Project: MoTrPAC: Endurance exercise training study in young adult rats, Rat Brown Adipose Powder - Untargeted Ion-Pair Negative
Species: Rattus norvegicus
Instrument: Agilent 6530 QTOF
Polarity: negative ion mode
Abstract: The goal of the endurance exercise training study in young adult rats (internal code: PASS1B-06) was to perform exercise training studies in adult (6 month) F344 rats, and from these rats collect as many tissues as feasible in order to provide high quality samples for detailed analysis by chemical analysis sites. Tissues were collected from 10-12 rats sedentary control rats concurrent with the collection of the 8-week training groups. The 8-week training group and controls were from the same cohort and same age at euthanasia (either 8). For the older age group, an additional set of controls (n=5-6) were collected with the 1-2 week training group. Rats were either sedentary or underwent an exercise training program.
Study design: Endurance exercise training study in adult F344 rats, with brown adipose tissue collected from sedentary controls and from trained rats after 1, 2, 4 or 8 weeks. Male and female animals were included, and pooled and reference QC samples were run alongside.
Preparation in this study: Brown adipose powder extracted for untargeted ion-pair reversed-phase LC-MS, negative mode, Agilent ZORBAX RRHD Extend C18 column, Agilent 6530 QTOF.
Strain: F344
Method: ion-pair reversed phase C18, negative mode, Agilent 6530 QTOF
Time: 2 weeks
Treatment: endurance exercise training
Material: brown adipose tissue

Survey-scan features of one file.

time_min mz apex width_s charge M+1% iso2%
1.10 1098.926 8.8e3 9 1 54 -
1.10 1157.909 8.8e3 6 - - -
1.10 716.929 8.6e3 9 - - -
1.10 1089.935 8.2e3 4 - - -
1.10 452.935 8.1e3 6 - - -
1.10 1048.939 7.8e3 5 1 83 66
1.10 618.950 7.6e3 9 - - -
1.10 1016.921 7.5e3 10 - - -
1.10 994.892 7.4e3 7 - - -
1.10 1179.933 7.3e3 4 1 112 -
1.10 1147.923 7.2e3 5 - - -
1.10 354.955 6.2e3 6 - - -
1.10 684.977 6.2e3 6 - - -
1.10 814.906 6.2e3 6 - - -
1.10 991.953 6.2e3 6 - - -
1.10 1171.938 6.1e3 9 - - -
1.10 1130.943 6.0e3 7 1 111 87
1.10 1187.913 5.8e3 4 - - -
1.10 1114.902 5.7e3 5 - - -
1.10 1032.962 5.6e3 8 1 79 -
1.10 1081.951 5.2e3 8 2 75 -
1.10 1189.431 4.8e3 5 - - -
1.10 634.922 4.4e3 6 - - -
1.10 1172.447 4.2e3 6 1 98 -
1.10 1148.427 4.1e3 5 - - -
1.10 881.015 4.1e3 4 - - -
1.10 983.968 4.1e3 7 - - -
1.10 1197.929 4.1e3 5 - - -
1.10 732.901 3.9e3 6 - - -
1.10 520.968 3.8e3 4 - - -
1.10 1011.999 3.8e3 6 - - -
1.10 1016.979 3.8e3 7 - - -
1.10 1132.444 3.7e3 6 2 140 -
1.10 1113.914 3.6e3 4 - - -
1.10 1098.433 3.6e3 4 - - -
1.10 1083.452 3.3e3 6 - - -
1.10 1033.456 3.0e3 4 2 149 -
1.10 1074.461 2.9e3 6 - - -
1.10 1165.448 2.7e3 4 - - -
1.11 1107.980 1.1e4 8 - - -
